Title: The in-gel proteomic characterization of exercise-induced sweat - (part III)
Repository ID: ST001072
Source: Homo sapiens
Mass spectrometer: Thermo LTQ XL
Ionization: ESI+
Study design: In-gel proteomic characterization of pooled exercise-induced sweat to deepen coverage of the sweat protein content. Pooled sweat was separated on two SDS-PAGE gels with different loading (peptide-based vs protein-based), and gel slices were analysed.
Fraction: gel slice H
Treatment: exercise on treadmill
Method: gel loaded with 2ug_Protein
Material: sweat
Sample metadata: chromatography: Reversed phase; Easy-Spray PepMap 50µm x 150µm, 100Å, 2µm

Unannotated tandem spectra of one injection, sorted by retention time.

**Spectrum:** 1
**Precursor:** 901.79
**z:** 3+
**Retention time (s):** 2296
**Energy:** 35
1. 875.76; 100
2. 981.66; 60
3. 1221.97; 49
4. 1095.41; 44
5. 925.33; 35
6. 1031.46; 34
7. 1188.46; 33
8. 890.28; 28
9. 982.28; 25
10. 725.52; 24
11. 936.68; 23
12. 1152.74; 19
13. 1237.82; 18
14. 847.21; 16
END

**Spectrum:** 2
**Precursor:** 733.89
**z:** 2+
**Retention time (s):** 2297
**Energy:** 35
1. 668.46; 100
2. 659.42; 53
3. 654.53; 27
4. 618.93; 24
5. 1034.68; 16
6. 579.37; 15
7. 575.46; 14
8. 645.61; 14
9. 921.60; 14
10. 650.66; 13
11. 609.95; 12
12. 1149.75; 10
13. 620.42; 8
14. 973.62; 8
END

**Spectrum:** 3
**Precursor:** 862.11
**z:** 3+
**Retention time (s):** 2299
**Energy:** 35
1. 807.07; 100
2. 972.60; 43
3. 1219.78; 30
4. 843.62; 29
5. 844.56; 20
6. 841.54; 14
7. 913.07; 12
8. 807.69; 11
9. 1174.70; 9
10. 798.58; 9
11. 962.85; 8
12. 691.46; 8
13. 1035.75; 7
14. 847.09; 6
END

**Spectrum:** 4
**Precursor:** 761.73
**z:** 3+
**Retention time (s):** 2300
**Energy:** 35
1. 750.23; 100
2. 1069.66; 80
3. 961.59; 52
4. 1060.49; 45
5. 1068.99; 32
6. 653.16; 25
7. 1012.93; 23
8. 744.44; 23
9. 1074.64; 17
10. 662.09; 16
11. 846.53; 16
12. 597.15; 16
13. 1051.65; 16
14. 741.19; 15
END

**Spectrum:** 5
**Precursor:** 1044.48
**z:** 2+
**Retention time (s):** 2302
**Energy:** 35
1. 1342.73; 100
2. 1027.51; 91
3. 1542.89; 54
4. 864.58; 47
5. 1343.74; 41
6. 1026.58; 41
7. 943.75; 40
8. 793.60; 33
9. 1543.92; 33
10. 662.39; 32
11. 1255.72; 29
12. 934.77; 24
13. 930.51; 22
14. 1215.74; 20
END

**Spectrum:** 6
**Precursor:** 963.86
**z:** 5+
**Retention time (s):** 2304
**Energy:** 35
1. 1204.23; 100
2. 903.42; 21
3. 1152.13; 11
4. 1147.69; 8
5. 1076.49; 3
6. 1270.77; 3
7. 1308.64; 3
8. 1309.27; 3
9. 1241.62; 2
10. 1242.34; 2
11. 1117.48; 2
12. 1082.81; 2
13. 1207.63; 2
14. 1171.94; 2
END

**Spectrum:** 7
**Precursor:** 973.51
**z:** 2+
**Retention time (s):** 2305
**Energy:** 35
1. 913.56; 100
2. 1015.54; 35
3. 1060.72; 32
4. 1320.75; 28
5. 802.57; 18
6. 1033.68; 13
7. 868.51; 12
8. 1173.73; 12
9. 1603.92; 12
10. 838.02; 7
11. 997.46; 6
12. 886.69; 5
13. 873.58; 5
14. 755.39; 5
END

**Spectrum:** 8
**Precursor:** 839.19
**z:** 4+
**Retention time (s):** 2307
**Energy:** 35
1. 826.08; 100
2. 770.70; 95
3. 758.61; 65
4. 808.37; 60
5. 1299.07; 30
6. 860.48; 30
7. 998.97; 28
8. 764.83; 21
9. 896.61; 20
10. 854.38; 19
11. 821.73; 19
12. 1016.90; 17
13. 1077.33; 15
14. 759.57; 13
END

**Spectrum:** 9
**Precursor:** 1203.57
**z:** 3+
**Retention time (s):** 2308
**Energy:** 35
1. 1561.76; 100
2. 1461.58; 44
3. 1404.76; 42
4. 1111.69; 41
5. 1562.60; 38
6. 1612.03; 35
7. 1171.07; 33
8. 1462.58; 33
9. 1611.18; 32
10. 1186.79; 29
11. 1186.00; 28
12. 1518.26; 23
13. 1553.61; 23
14. 1165.70; 22
END

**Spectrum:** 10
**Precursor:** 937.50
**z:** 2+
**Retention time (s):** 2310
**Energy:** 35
1. 836.57; 100
2. 686.55; 78
3. 886.61; 59
4. 837.18; 47
5. 1296.87; 36
6. 988.52; 21
7. 1170.64; 20
8. 919.54; 20
9. 1188.71; 17
10. 1086.82; 16
11. 887.62; 16
12. 687.48; 15
13. 1297.88; 14
14. 985.71; 14
END

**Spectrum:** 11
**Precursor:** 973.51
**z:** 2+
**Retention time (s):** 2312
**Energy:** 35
1. 913.66; 100
2. 1015.56; 37
3. 1060.73; 33
4. 802.76; 24
5. 1320.75; 24
6. 914.68; 21
7. 1033.61; 14
8. 868.56; 14
9. 1173.65; 12
10. 838.17; 11
11. 1603.90; 11
12. 913.04; 9
13. 1016.65; 8
14. 1061.83; 8
END

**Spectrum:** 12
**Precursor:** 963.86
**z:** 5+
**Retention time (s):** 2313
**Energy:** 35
1. 1204.36; 100
2. 1203.65; 33
3. 903.39; 32
4. 1151.83; 11
5. 1152.51; 9
6. 1309.12; 9
7. 911.53; 7
8. 1147.44; 7
9. 1241.71; 6
10. 1148.07; 6
11. 1076.56; 5
12. 746.75; 5
13. 1270.69; 4
14. 937.88; 3
END

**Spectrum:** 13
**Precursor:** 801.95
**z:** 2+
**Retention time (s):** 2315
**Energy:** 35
1. 928.64; 100
2. 1057.69; 76
3. 1220.78; 58
4. 675.39; 39
5. 1008.98; 35
6. 703.01; 31
7. 738.39; 23
8. 1065.92; 23
9. 758.41; 22
10. 780.52; 21
11. 1291.82; 21
12. 783.72; 21
13. 789.37; 19
14. 932.62; 18
END

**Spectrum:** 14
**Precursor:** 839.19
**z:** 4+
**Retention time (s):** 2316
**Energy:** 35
1. 825.83; 100
2. 758.60; 88
3. 770.51; 78
4. 808.28; 68
5. 860.37; 44
6. 821.40; 43
7. 914.68; 32
8. 1298.98; 29
9. 998.89; 28
10. 716.51; 27
11. 826.48; 26
12. 913.54; 25
13. 829.60; 25
14. 896.68; 24
END

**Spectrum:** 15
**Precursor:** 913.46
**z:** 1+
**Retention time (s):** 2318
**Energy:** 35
1. 895.55; 100
2. 785.46; 64
3. 767.42; 33
4. 397.25; 22
5. 739.55; 20
6. 719.43; 19
7. 816.47; 18
8. 526.40; 16
9. 654.34; 14
10. 517.46; 11
11. 896.69; 10
12. 749.55; 9
13. 499.42; 9
14. 877.64; 8
END

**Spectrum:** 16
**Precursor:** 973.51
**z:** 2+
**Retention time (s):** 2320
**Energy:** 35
1. 913.60; 100
2. 1060.63; 33
3. 1015.59; 32
4. 1320.81; 23
5. 802.59; 19
6. 914.68; 14
7. 868.50; 13
8. 1603.94; 10
9. 1033.70; 10
10. 838.17; 10
11. 1173.67; 9
12. 1016.63; 7
13. 997.49; 7
14. 1061.69; 6
END

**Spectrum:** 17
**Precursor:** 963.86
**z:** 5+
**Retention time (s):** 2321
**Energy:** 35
1. 1204.02; 100
2. 1204.62; 54
3. 903.58; 31
4. 1152.20; 30
5. 746.77; 27
6. 653.67; 25
7. 911.82; 16
8. 1147.57; 16
9. 911.09; 15
10. 854.43; 12
11. 1171.40; 11
12. 1180.48; 10
13. 604.03; 10
14. 902.92; 9
END

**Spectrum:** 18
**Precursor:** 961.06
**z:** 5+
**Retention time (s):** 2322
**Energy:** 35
1. 1204.33; 100
2. 1148.66; 34
3. 903.48; 31
4. 1203.65; 24
5. 1144.17; 20
6. 746.66; 11
7. 653.69; 11
8. 1151.64; 9
9. 911.44; 9
10. 1594.90; 9
11. 1168.77; 8
12. 1237.06; 8
13. 934.91; 7
14. 1173.30; 6
END

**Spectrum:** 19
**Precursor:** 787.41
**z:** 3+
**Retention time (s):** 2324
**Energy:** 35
1. 726.32; 100
2. 730.41; 24
3. 1088.93; 18
4. 720.45; 13
5. 893.63; 11
6. 734.84; 9
7. 816.55; 6
8. 769.34; 5
9. 770.27; 4
10. 731.51; 4
11. 756.08; 4
12. 815.90; 4
13. 904.72; 4
14. 724.12; 4
END

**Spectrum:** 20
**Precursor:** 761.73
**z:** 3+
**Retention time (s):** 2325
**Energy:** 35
1. 1069.42; 100
2. 750.40; 69
3. 961.54; 64
4. 1003.91; 30
5. 653.31; 29
6. 744.44; 28
7. 1060.46; 27
8. 605.66; 24
9. 1074.77; 23
10. 596.81; 22
11. 1013.06; 20
12. 749.54; 20
13. 741.46; 19
14. 882.11; 15
END

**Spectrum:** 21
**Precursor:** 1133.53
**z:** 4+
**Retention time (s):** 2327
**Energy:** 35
1. 1440.62; 100
2. 1669.66; 60
3. 1113.70; 51
4. 1348.14; 43
5. 1670.45; 27
6. 1080.74; 26
7. 1076.26; 26
8. 1314.54; 23
9. 1237.45; 21
10. 1426.03; 18
11. 1213.47; 14
12. 1175.35; 13
13. 1434.72; 12
14. 1105.66; 12
END

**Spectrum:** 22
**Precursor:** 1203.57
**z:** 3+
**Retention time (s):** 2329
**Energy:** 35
1. 1561.70; 100
2. 1552.75; 47
3. 1611.28; 47
4. 1461.31; 42
5. 1462.16; 42
6. 1185.93; 41
7. 1518.47; 41
8. 1452.94; 27
9. 1562.63; 26
10. 1165.56; 26
11. 1186.71; 25
12. 1171.24; 24
13. 1111.30; 21
14. 1171.97; 20
END

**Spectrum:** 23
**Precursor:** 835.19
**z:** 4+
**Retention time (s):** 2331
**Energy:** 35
1. 758.56; 100
2. 822.22; 97
3. 822.92; 77
4. 1009.57; 70
5. 1077.27; 67
6. 803.81; 57
7. 818.34; 51
8. 1292.01; 50
9. 817.52; 47
10. 759.69; 45
11. 855.94; 39
12. 1010.39; 35
13. 653.18; 32
14. 766.17; 29
END

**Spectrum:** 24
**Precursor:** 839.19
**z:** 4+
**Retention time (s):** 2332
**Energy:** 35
1. 770.64; 100
2. 758.47; 74
3. 826.35; 57
4. 808.49; 49
5. 825.74; 44
6. 821.66; 42
7. 860.40; 41
8. 764.77; 24
9. 896.44; 23
10. 1298.83; 23
11. 1299.52; 17
12. 987.96; 17
13. 759.42; 16
14. 903.42; 14
END

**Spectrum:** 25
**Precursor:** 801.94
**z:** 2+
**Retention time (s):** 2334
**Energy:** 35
1. 928.60; 100
2. 1220.80; 71
3. 1057.64; 65
4. 675.40; 39
5. 789.78; 32
6. 913.68; 31
7. 1008.92; 29
8. 703.00; 27
9. 1241.61; 26
10. 783.41; 26
11. 546.36; 25
12. 784.33; 23
13. 1291.90; 19
14. 932.61; 17
END

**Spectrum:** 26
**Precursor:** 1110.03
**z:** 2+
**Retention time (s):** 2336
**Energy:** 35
1. 811.72; 100
2. 1551.76; 16
3. 1092.56; 15
4. 1552.75; 15
5. 1438.83; 12
6. 1714.92; 12
7. 802.85; 10
8. 1275.73; 9
9. 668.53; 8
10. 1091.73; 8
11. 990.72; 7
12. 1987.01; 7
13. 1093.40; 7
14. 1715.82; 7
END

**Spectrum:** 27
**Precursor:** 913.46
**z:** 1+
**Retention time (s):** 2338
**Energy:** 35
1. 895.49; 100
2. 785.47; 69
3. 767.42; 30
4. 397.32; 21
5. 739.50; 21
6. 816.49; 16
7. 526.45; 15
8. 719.44; 14
9. 654.48; 13
10. 517.47; 12
11. 896.64; 10
12. 749.46; 9
13. 701.38; 8
14. 499.38; 7
END

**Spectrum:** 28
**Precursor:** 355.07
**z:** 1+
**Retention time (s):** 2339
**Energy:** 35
1. 267.08; 100
2. 284.91; 16
3. 337.16; 6
4. 339.22; 4
5. 284.23; 2
6. 336.36; 2
7. 269.15; 1
8. 338.23; 1
END

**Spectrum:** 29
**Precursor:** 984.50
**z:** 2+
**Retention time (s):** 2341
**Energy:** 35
1. 935.59; 100
2. 1625.98; 98
3. 1451.93; 96
4. 813.65; 89
5. 966.51; 76
6. 884.74; 63
7. 1055.66; 55
8. 962.71; 50
9. 913.63; 48
10. 1342.91; 41
11. 1082.62; 36
12. 849.26; 35
13. 1580.93; 26
14. 517.34; 24
END

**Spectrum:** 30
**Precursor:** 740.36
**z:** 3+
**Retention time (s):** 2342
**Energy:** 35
1. 722.13; 100
2. 710.99; 79
3. 723.22; 44
4. 668.63; 43
5. 728.32; 42
6. 731.27; 37
7. 928.20; 33
8. 718.28; 33
9. 781.47; 30
10. 858.00; 29
11. 1002.24; 29
12. 706.45; 28
13. 776.37; 24
14. 617.94; 24
END
